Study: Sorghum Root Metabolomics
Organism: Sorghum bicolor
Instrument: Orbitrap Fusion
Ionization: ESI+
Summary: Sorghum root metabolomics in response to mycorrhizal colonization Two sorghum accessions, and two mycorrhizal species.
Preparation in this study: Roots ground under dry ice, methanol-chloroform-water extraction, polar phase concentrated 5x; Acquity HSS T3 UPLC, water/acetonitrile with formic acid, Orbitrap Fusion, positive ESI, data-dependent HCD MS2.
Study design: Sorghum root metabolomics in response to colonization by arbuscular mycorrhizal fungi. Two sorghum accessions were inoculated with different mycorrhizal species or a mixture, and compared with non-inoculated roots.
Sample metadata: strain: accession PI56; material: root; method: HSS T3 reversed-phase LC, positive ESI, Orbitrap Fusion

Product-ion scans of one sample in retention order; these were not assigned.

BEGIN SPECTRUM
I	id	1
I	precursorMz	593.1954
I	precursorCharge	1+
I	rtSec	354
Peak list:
(188.0706,100)
(269.0813,49)
(146.0598,11)
(205.0973,10)
(159.0908,3)
END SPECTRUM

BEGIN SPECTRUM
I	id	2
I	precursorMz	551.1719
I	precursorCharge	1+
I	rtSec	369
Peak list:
(133.0602,100)
(87.0547,19)
(542.7786,7)
(116.0339,6)
END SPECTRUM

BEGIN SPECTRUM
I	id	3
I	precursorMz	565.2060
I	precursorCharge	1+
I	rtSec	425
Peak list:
(198.0216,100)
(270.0795,31)
(252.0684,15)
(379.0799,9)
(160.0062,6)
(450.3406,6)
(272.2787,5)
(390.9371,5)
(243.0144,5)
END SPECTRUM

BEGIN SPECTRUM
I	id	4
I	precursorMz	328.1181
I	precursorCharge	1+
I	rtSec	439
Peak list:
(268.0685,100)
(283.0599,32)
(311.0552,19)
(267.0650,16)
(255.0654,5)
(191.0339,3)
END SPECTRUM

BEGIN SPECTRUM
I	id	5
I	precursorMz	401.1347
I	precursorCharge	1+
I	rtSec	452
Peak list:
(269.0806,100)
(315.0864,12)
(330.1125,4)
(356.7003,4)
(121.0281,4)
END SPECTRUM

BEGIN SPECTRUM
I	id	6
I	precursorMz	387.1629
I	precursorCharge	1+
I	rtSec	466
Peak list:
(120.0438,100)
(194.0801,13)
(226.0527,8)
(313.7626,7)
(226.7944,6)
(380.9754,6)
END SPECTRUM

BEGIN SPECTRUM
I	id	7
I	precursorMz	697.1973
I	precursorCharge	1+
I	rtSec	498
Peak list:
(121.0279,100)
(287.0924,12)
(287.0557,11)
(541.9130,5)
(238.8390,5)
(105.9341,4)
END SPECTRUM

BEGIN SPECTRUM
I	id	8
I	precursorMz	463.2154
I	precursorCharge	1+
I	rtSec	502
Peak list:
(463.2150,100)
(320.9344,2)
(113.8795,2)
(278.3383,2)
END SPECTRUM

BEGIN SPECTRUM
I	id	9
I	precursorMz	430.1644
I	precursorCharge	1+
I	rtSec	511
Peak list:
(198.0220,100)
(160.0063,35)
(252.0690,12)
(214.0534,7)
(98.0600,7)
(182.0269,5)
(180.0115,4)
(270.0790,3)
END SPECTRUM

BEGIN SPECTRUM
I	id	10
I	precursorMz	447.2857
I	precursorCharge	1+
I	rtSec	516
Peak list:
(285.0760,100)
(447.2867,34)
(313.2668,5)
(100.0968,4)
END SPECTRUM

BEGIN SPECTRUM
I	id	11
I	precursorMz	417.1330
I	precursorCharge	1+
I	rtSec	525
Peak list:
(198.0219,100)
(255.0656,51)
(160.0061,45)
(167.0702,25)
(252.0692,8)
(173.0593,7)
(214.0531,6)
(181.0491,6)
(182.0262,5)
(180.0116,4)
(270.0804,4)
END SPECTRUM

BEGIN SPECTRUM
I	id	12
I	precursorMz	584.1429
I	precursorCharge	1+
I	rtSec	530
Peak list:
(254.0480,100)
(153.0178,13)
(209.0267,9)
(208.0427,8)
(177.0541,7)
(270.0793,3)
END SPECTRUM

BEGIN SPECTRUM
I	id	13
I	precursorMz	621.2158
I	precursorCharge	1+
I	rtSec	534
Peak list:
(232.0705,100)
(621.2177,58)
(233.0786,36)
(185.0419,25)
(395.1325,16)
(407.1329,15)
(411.1290,14)
(203.0523,12)
(201.0358,7)
(381.1161,7)
(113.0205,6)
(459.1641,4)
(393.1206,4)
(217.0472,4)
END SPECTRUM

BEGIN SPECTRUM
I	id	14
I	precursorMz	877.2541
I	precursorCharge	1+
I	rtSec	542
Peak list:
(553.1488,100)
(715.2015,77)
END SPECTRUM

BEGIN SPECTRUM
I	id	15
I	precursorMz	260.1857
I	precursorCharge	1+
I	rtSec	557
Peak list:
(85.0279,100)
(173.5168,30)
(173.4975,17)
(127.8682,4)
END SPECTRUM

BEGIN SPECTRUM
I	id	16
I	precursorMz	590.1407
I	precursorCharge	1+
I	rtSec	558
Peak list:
(429.0964,100)
(366.0793,13)
(338.0846,12)
(365.0760,9)
(337.0821,7)
END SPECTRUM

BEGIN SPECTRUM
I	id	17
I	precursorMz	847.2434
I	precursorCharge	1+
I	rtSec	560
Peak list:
(523.1384,100)
(685.1919,86)
END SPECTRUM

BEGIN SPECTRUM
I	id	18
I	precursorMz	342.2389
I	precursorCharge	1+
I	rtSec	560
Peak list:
(262.1803,100)
(210.1853,70)
(234.1855,19)
(236.2011,18)
(192.1751,6)
(253.2279,6)
(228.1960,6)
(222.1851,6)
(280.1913,6)
(220.1697,5)
(238.1803,5)
(279.2075,4)
(261.1960,4)
(266.1753,3)
END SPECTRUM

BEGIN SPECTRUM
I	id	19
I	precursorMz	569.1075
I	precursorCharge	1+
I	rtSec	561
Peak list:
(465.0964,100)
(294.0518,23)
(493.0922,19)
(321.0387,18)
(405.0965,12)
(344.0670,12)
(339.0488,10)
(345.0753,10)
(121.0276,9)
(437.1028,9)
(407.1483,8)
(497.1202,7)
(309.0754,7)
(449.0995,5)
END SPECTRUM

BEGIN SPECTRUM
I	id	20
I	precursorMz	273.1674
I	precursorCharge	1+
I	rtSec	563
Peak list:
(273.1672,100)
(121.0280,30)
(153.0180,9)
(121.0371,6)
(161.0962,5)
(107.0848,5)
(161.9941,5)
(233.2636,4)
END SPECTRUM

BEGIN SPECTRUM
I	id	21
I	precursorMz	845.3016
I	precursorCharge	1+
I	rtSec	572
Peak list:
(177.0544,100)
(151.0385,42)
(145.0280,24)
(137.0593,24)
(175.0389,20)
(189.0913,13)
(175.0752,12)
(195.0654,12)
(178.0627,12)
(201.0544,11)
(187.0750,10)
(313.1439,8)
(537.1196,8)
(196.0728,8)
END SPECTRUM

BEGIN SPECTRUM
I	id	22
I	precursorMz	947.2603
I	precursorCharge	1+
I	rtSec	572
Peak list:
(537.1546,100)
(741.2177,85)
(785.2049,6)
(699.2092,4)
(741.0675,4)
END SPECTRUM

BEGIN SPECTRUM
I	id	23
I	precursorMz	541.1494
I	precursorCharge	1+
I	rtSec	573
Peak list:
(285.0753,100)
(541.1486,100)
(295.0963,71)
(374.0782,37)
(268.0727,32)
(269.0805,19)
(373.0705,18)
(509.1229,17)
(415.1167,11)
(267.0647,11)
(375.0851,10)
(405.0969,8)
(252.0773,7)
(121.0281,7)
END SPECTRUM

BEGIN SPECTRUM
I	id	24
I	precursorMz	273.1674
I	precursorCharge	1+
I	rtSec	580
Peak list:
(153.0179,100)
(273.1672,60)
(121.0280,56)
(147.0438,42)
(195.0282,10)
(119.0488,9)
(171.0282,9)
(105.0334,6)
(170.0597,3)
(137.0230,3)
(196.7813,3)
(108.9939,3)
END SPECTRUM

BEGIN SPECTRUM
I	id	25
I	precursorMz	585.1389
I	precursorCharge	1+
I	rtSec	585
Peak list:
(405.0969,100)
(269.0807,62)
(295.0965,37)
(523.1390,11)
(373.0703,11)
(415.1183,10)
(541.1467,7)
(121.0282,5)
(403.1178,5)
(455.1140,5)
(491.1103,5)
(377.1023,4)
(391.0811,4)
(390.0746,3)
END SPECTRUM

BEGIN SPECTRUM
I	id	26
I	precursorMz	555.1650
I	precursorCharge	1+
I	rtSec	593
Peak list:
(555.1653,100)
(299.0916,83)
(295.0965,77)
(269.0808,26)
(388.0940,25)
(268.0725,23)
(415.1179,17)
(523.1384,15)
(387.0883,12)
(419.1107,12)
(121.0281,8)
(389.1022,7)
(267.0659,6)
(401.0655,6)
END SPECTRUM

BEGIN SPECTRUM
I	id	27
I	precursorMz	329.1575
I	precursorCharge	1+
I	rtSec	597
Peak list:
(193.0491,100)
(121.0644,17)
(137.0586,11)
(181.0831,10)
(149.0597,10)
(123.0417,9)
(183.0632,8)
(255.1208,7)
(197.1159,5)
(265.0589,5)
(221.0141,5)
(152.0360,5)
(130.8901,4)
END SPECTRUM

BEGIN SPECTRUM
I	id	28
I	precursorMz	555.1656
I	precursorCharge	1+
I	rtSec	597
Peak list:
(299.0915,100)
(295.0964,86)
(555.1663,84)
(388.0940,29)
(268.0728,25)
(523.1385,24)
(506.0919,23)
(269.0807,23)
(415.1177,22)
(387.0864,20)
(507.0985,13)
(419.1122,12)
(403.1180,11)
(121.0280,11)
END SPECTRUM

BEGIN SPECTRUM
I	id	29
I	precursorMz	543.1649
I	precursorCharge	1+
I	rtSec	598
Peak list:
(269.0807,100)
(407.1122,33)
(295.0963,27)
(257.0802,18)
(389.1027,16)
(153.9940,5)
(415.1136,5)
(504.7240,5)
(129.1005,5)
(201.1322,4)
END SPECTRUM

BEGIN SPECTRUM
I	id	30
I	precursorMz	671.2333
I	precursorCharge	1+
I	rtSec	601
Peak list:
(671.2323,100)
(495.2007,44)
(421.1637,22)
(416.4465,3)
(216.0120,3)
(137.0581,3)
(158.1010,3)
(336.8447,3)
END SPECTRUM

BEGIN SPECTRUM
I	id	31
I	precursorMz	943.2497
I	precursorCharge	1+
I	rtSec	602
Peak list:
(153.0182,100)
(601.1381,30)
(341.1038,27)
(191.0341,20)
(219.0291,20)
(179.0342,12)
(261.0401,12)
(195.0293,10)
(517.1164,10)
(297.0616,9)
(493.1174,9)
(279.0510,8)
(249.0399,8)
(177.0184,8)
END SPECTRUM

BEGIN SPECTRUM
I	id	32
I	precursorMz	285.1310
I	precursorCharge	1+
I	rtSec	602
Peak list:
(285.1309,100)
(270.0522,17)
(242.0574,11)
(267.0664,3)
(225.0921,3)
(221.0602,2)
END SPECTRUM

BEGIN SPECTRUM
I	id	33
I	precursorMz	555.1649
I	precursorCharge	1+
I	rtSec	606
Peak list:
(299.0913,100)
(555.1644,79)
(295.0964,60)
(268.0728,34)
(269.0808,24)
(388.0940,23)
(523.1391,17)
(387.0865,16)
(415.1179,12)
(419.1124,11)
(389.1015,10)
(267.0653,9)
(373.0698,7)
(121.0281,7)
END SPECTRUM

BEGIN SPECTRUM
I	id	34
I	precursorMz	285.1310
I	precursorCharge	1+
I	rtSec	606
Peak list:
(285.1311,100)
(270.0524,47)
(242.0569,30)
(225.0911,15)
(267.0632,9)
(121.0288,7)
(253.0851,7)
(163.8986,6)
(221.0599,6)
(205.9574,6)
(164.0484,5)
(177.1590,5)
END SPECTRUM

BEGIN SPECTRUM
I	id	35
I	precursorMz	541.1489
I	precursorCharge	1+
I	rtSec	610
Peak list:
(295.0964,100)
(269.0807,75)
(398.1145,56)
(383.0912,28)
(255.0650,13)
(415.1172,11)
(523.1371,8)
(121.0281,4)
(405.0970,3)
END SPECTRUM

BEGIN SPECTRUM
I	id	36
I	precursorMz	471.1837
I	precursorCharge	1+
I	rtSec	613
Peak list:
(427.1177,100)
(399.1245,15)
(306.0886,10)
(427.1882,9)
(471.1802,8)
(223.1302,6)
(269.0800,5)
(383.2072,5)
(409.1044,4)
(317.0844,4)
(102.0983,4)
(331.2080,4)
(226.0945,3)
END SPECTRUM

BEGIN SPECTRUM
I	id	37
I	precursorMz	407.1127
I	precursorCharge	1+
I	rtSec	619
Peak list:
(281.0808,100)
(147.0437,18)
(261.1262,11)
(407.1111,5)
(251.0709,4)
(121.0272,3)
END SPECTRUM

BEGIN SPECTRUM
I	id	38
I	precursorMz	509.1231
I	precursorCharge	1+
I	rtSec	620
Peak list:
(255.0647,100)
(384.0987,49)
(383.0909,25)
(509.1223,22)
(271.0603,13)
(389.1014,8)
(371.0912,7)
END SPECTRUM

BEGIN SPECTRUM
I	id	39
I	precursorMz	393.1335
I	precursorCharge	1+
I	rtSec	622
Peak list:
(393.1334,100)
(293.0815,5)
(109.0270,4)
(104.0496,4)
(183.9958,4)
END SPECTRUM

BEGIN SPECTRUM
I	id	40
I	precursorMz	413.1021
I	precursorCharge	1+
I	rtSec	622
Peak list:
(413.1020,100)
(173.5178,16)
(173.4986,12)
(314.1364,3)
(98.3997,3)
(85.7147,2)
(175.3012,2)
END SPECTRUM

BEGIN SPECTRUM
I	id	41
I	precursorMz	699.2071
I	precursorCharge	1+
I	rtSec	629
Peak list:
(537.1545,100)
(699.2072,21)
END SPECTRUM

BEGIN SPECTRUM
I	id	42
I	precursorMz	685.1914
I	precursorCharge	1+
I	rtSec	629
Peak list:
(523.1391,100)
(269.0806,55)
(383.0914,52)
(384.0992,32)
(255.0648,15)
(435.1815,8)
(509.2186,7)
(116.0113,3)
(607.5447,3)
(167.8902,3)
END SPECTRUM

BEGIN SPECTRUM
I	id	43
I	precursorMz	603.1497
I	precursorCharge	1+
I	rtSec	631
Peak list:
(121.0280,100)
(285.0757,14)
(419.1131,13)
(327.0868,11)
(405.0967,8)
(299.0915,7)
(421.1285,4)
END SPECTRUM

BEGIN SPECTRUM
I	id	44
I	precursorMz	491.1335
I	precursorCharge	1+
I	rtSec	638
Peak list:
(307.0588,100)
(165.0907,99)
(459.1077,97)
(473.1638,80)
(278.8839,42)
(121.0273,42)
(114.0374,41)
(244.7362,40)
(97.0282,35)
END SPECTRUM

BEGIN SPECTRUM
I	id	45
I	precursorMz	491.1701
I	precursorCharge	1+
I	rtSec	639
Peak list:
(491.1702,100)
(473.1606,14)
(165.0908,10)
(307.0602,6)
(402.3586,4)
(229.2849,4)
END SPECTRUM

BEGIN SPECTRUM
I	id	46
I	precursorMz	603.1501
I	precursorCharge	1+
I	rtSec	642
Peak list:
(405.0970,100)
(295.0964,94)
(541.1489,87)
(121.0281,50)
(285.0757,36)
(415.1187,15)
(391.0812,11)
(269.0802,6)
(406.1042,6)
(363.0848,5)
(267.0649,4)
(541.2470,3)
END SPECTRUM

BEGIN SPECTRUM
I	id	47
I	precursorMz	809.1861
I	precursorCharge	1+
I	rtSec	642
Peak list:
(673.1355,100)
(509.1234,98)
(535.1387,65)
(655.1589,40)
(645.1387,18)
(563.1688,11)
(269.0805,11)
(689.1588,10)
(507.1097,9)
(653.1423,9)
(255.0658,8)
(387.0887,7)
(283.0582,5)
(641.1354,5)
END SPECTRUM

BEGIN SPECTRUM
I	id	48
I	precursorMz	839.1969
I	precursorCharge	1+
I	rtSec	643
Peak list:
(659.1561,100)
(269.0803,11)
(669.1749,9)
(523.1380,8)
(802.1041,5)
(617.1440,5)
(319.8857,5)
(414.1951,4)
(434.2646,4)
END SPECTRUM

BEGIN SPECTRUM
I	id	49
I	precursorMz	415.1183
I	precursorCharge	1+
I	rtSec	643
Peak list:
(295.0965,100)
(121.0275,12)
(109.1008,8)
(263.0558,7)
(135.1169,7)
(220.8455,6)
(373.4144,6)
(192.9795,5)
END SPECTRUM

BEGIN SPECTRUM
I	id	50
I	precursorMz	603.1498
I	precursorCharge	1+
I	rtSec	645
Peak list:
(405.0972,100)
(541.1494,92)
(295.0966,92)
(121.0281,45)
(285.0758,42)
(391.0814,11)
(415.1177,11)
(269.0809,6)
(406.1048,6)
(363.0862,5)
(303.0872,5)
(267.0651,5)
END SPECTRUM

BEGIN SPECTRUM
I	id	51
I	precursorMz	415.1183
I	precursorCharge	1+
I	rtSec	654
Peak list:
(295.0965,100)
(415.1182,25)
(121.0283,13)
(135.1167,7)
(279.0662,6)
(133.1552,4)
(208.9948,4)
END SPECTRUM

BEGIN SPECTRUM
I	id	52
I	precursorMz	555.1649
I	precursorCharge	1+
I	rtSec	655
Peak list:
(295.0963,100)
(269.0806,73)
(398.1143,38)
(255.0650,34)
(383.0910,19)
(299.0548,18)
(281.0806,14)
(415.1173,10)
(283.0598,9)
(121.0281,9)
(537.1509,3)
(417.0970,3)
(505.0909,3)
END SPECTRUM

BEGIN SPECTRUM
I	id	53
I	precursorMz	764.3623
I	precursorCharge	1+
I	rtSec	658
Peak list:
(455.2576,100)
(344.1400,53)
(242.1203,27)
(352.2303,21)
(277.2161,13)
(527.2784,8)
(345.1473,7)
(335.2043,7)
(295.2256,6)
(326.2143,6)
(231.0433,5)
(409.2532,5)
(249.2209,4)
(224.1095,3)
END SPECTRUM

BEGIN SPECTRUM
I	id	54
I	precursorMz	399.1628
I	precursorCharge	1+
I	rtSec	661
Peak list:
(319.0263,100)
(355.1727,49)
(354.3069,37)
(286.0471,37)
(217.2180,35)
(371.8235,33)
END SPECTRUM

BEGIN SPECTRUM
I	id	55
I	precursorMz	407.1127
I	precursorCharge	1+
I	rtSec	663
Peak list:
(287.0914,100)
(269.0809,27)
(121.0280,24)
(287.0580,11)
(338.1068,7)
(332.7671,6)
END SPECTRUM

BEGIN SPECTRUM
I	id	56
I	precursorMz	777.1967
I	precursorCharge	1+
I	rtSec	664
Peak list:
(777.1953,100)
(523.1386,54)
(371.0910,41)
(255.0638,8)
(651.1645,7)
(641.1517,4)
(627.1305,3)
(545.1215,3)
(269.0782,3)
(523.0489,2)
(639.1196,2)
(213.9562,2)
(93.1191,2)
END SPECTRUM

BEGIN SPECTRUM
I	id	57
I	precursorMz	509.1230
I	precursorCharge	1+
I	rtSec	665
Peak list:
(509.1225,100)
(255.0648,16)
(120.0801,10)
(428.8564,6)
(196.9748,6)
(399.1107,5)
(100.9720,5)
(141.9881,5)
(321.0932,5)
(422.7604,5)
(164.8491,5)
(322.3198,5)
(215.0599,4)
(240.0205,4)
END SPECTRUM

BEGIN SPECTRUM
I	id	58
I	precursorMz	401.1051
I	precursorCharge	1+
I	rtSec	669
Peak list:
(329.0842,100)
(257.0629,35)
(401.1036,14)
(321.8531,6)
END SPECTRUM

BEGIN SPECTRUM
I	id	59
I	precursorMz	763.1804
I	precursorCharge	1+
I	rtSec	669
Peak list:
(763.1807,100)
(637.1498,81)
(509.1231,29)
(371.0916,28)
(255.0648,11)
(531.1071,10)
(383.0914,8)
(627.1261,4)
(384.0975,4)
(267.0636,3)
(472.1624,3)
END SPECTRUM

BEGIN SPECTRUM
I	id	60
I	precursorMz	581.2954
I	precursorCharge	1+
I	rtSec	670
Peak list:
(333.2444,100)
(315.2335,27)
(297.2230,25)
(271.2067,19)
(97.0648,11)
(109.0650,7)
(162.1255,5)
END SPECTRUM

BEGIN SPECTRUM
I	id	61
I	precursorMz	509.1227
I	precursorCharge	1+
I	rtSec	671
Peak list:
(509.1228,100)
(383.0919,17)
(384.0999,10)
(255.0651,10)
(96.0386,5)
END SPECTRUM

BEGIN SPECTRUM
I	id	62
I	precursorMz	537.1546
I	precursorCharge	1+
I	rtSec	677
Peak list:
(398.1145,100)
(269.0806,97)
(383.0913,46)
(417.0958,9)
(289.1801,3)
END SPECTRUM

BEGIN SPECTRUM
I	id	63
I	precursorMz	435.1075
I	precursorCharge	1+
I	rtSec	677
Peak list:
(435.1073,100)
(241.0489,19)
(282.0527,18)
(121.0277,11)
(270.0522,10)
(403.0815,9)
(419.0717,6)
(420.0869,5)
(193.0493,4)
(328.2190,4)
(408.0282,4)
(394.2073,4)
END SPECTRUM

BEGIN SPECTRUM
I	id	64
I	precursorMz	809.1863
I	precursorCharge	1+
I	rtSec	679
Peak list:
(509.1236,100)
(673.1371,29)
(295.0961,17)
(655.1534,16)
(269.0804,15)
(371.0909,11)
(507.1047,9)
(561.2880,8)
(249.7846,7)
(210.0020,7)
(255.0679,6)
(387.0910,5)
(402.1074,5)
(175.8627,5)
END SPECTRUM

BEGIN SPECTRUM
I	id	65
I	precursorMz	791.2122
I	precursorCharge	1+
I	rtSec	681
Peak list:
(285.0756,100)
(269.0807,22)
(405.0953,6)
(255.0659,5)
(121.0276,4)
(285.0389,4)
END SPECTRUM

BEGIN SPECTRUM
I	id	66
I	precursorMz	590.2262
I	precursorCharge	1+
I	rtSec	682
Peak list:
(197.0627,100)
(286.1108,52)
(269.0842,41)
(253.1258,18)
(182.0710,6)
(130.1664,6)
(128.1325,5)
(133.9658,5)
END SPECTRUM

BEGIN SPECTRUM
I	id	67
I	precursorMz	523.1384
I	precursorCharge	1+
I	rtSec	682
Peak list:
(403.0807,100)
(523.1380,62)
(269.0804,14)
(383.0912,8)
(384.0993,7)
(387.0867,6)
(398.1169,3)
END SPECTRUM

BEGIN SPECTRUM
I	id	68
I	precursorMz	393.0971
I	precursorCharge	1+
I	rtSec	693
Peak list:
(267.0648,100)
(255.0655,26)
(349.1415,11)
(121.0277,5)
(88.0932,4)
END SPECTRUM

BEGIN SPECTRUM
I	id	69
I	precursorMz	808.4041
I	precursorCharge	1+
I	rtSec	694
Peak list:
(311.2368,100)
(179.0481,56)
(162.0215,30)
(233.0589,26)
(245.1888,17)
(109.0646,12)
(465.3000,12)
(733.3668,11)
(309.2202,9)
(308.0904,9)
(231.0436,8)
(339.2687,7)
(144.0110,6)
(590.4547,6)
END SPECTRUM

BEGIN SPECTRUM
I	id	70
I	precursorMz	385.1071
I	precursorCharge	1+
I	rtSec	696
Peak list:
(385.1073,100)
(370.0839,29)
(98.8814,5)
(123.8461,4)
END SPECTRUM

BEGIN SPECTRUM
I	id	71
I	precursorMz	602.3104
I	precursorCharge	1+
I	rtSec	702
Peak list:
(455.2575,100)
(272.1184,86)
(352.2306,34)
(170.0995,33)
(277.2157,27)
(273.1258,16)
(209.1523,14)
(326.2155,12)
(231.0415,9)
(334.2192,7)
(216.0564,7)
(410.2453,6)
(233.0581,6)
(335.2018,6)
END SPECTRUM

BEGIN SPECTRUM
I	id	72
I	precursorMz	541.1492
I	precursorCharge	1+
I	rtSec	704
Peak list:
(281.0812,100)
(255.0655,53)
(269.0811,49)
(383.0919,39)
(384.0997,36)
(121.0282,14)
(523.1326,11)
(401.1024,10)
(295.0606,4)
END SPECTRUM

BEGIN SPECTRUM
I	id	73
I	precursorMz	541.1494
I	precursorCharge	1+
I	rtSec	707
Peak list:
(281.0808,100)
(255.0650,53)
(269.0807,51)
(383.0916,43)
(384.0992,42)
(121.0280,13)
(523.1375,13)
(401.1020,12)
(405.0978,6)
END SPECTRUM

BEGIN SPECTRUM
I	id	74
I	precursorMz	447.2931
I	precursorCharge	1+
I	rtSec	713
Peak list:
(447.2934,100)
(285.0757,5)
(202.7610,3)
END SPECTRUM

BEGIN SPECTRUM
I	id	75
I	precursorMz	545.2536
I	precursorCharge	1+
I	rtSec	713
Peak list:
(545.2534,100)
(305.0816,26)
(277.2155,13)
(121.0283,11)
(279.0674,10)
(331.0959,9)
(257.0709,9)
(463.1760,9)
(373.1439,9)
(527.2386,9)
(372.1296,7)
(526.1979,6)
(287.2470,6)
(498.0633,6)
END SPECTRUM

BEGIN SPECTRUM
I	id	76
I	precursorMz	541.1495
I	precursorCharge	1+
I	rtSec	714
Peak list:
(255.0652,100)
(121.0283,96)
(295.0966,87)
(269.0809,7)
(415.1175,6)
(523.1377,4)
(421.1281,4)
END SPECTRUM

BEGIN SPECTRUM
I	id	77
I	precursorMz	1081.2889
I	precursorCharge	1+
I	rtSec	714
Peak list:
(255.0650,100)
(121.0278,79)
(295.0966,68)
(415.1184,28)
(421.1283,16)
(523.1386,16)
(398.1156,8)
(269.0809,7)
(375.0837,4)
(255.0960,4)
END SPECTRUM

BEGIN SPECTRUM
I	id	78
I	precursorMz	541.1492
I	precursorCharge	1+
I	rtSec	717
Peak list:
(121.0281,100)
(255.0650,99)
(295.0964,91)
(155.0103,20)
(269.0809,14)
(299.2571,10)
(415.1186,9)
(295.0593,6)
(281.0811,5)
(421.1279,5)
(523.1363,4)
(398.1136,4)
(98.9843,4)
(405.0999,3)
END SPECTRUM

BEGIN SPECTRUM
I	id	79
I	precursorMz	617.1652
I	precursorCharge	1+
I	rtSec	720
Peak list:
(121.0279,100)
(327.0868,39)
(295.0962,11)
(447.1072,3)
(329.0629,3)
END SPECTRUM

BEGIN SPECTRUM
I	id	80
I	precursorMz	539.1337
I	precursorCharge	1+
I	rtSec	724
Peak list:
(399.0865,100)
(400.0945,92)
(285.0755,90)
(255.0652,47)
(539.1343,45)
(121.0276,4)
(324.0591,4)
(237.8877,4)
(137.0786,4)
(158.9958,4)
END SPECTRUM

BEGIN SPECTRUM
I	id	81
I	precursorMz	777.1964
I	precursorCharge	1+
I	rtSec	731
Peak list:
(255.0651,100)
(383.0915,91)
(269.0808,86)
(523.1387,75)
(384.0992,65)
(383.0360,5)
(255.0958,4)
(255.0336,3)
(729.8345,3)
(708.4128,3)
END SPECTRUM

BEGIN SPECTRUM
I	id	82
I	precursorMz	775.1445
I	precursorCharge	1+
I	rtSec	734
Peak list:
(655.1234,100)
(654.1160,16)
(757.1349,11)
(775.1445,11)
(401.0668,5)
(371.0909,4)
END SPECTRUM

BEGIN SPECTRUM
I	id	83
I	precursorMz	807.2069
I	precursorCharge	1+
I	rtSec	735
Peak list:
(385.1072,100)
(521.1236,60)
(561.1541,27)
(431.1127,23)
(383.0888,7)
(269.0816,7)
(681.1746,6)
(358.9445,5)
(557.1380,4)
(182.0310,4)
END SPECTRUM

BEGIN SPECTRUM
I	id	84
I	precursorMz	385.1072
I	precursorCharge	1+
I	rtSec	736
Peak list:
(385.1070,100)
(370.0837,40)
(173.5095,25)
(233.7245,4)
(92.5145,4)
(280.5307,3)
(108.3569,3)
(83.5402,3)
(175.4878,3)
(102.3533,3)
END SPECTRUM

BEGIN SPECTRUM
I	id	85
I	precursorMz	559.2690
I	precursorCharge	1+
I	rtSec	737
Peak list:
(559.2692,100)
(319.0957,23)
(387.1587,7)
(293.0811,7)
(477.1930,6)
(357.1131,5)
(447.9154,5)
END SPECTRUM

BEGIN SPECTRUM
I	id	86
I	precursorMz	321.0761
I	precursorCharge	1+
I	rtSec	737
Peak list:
(321.0757,100)
(306.0526,11)
END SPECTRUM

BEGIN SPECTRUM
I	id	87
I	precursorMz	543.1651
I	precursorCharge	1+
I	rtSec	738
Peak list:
(255.0650,100)
(281.0808,97)
(417.1335,25)
(121.0280,5)
(90.8743,4)
END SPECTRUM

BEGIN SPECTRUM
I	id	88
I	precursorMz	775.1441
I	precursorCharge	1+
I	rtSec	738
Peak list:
(655.1266,100)
(401.0677,43)
(383.0936,29)
(255.0666,16)
(775.1495,11)
(654.1204,11)
(757.1390,9)
(503.0798,7)
(121.0289,4)
(637.1085,4)
(269.0846,4)
END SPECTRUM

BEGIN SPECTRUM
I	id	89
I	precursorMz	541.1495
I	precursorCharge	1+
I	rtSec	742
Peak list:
(121.0278,100)
(269.0807,100)
(281.0808,80)
(255.0654,12)
(421.1274,7)
(384.1009,5)
(383.0911,4)
(401.1028,4)
END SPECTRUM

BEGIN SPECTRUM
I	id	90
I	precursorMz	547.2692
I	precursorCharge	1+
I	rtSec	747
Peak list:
(547.2690,100)
(147.0435,31)
(383.1484,13)
(368.1255,7)
(291.1013,6)
(353.1022,4)
(308.1050,4)
(321.0752,3)
(229.0859,3)
(305.0807,3)
(231.1004,3)
(323.1265,3)
(159.9863,2)
(467.1558,2)
END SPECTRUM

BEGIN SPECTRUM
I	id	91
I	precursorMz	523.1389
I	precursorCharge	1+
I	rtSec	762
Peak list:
(269.0809,100)
(383.0924,90)
(384.1002,77)
(523.1403,38)
(255.0652,22)
(387.0508,14)
(403.0822,4)
END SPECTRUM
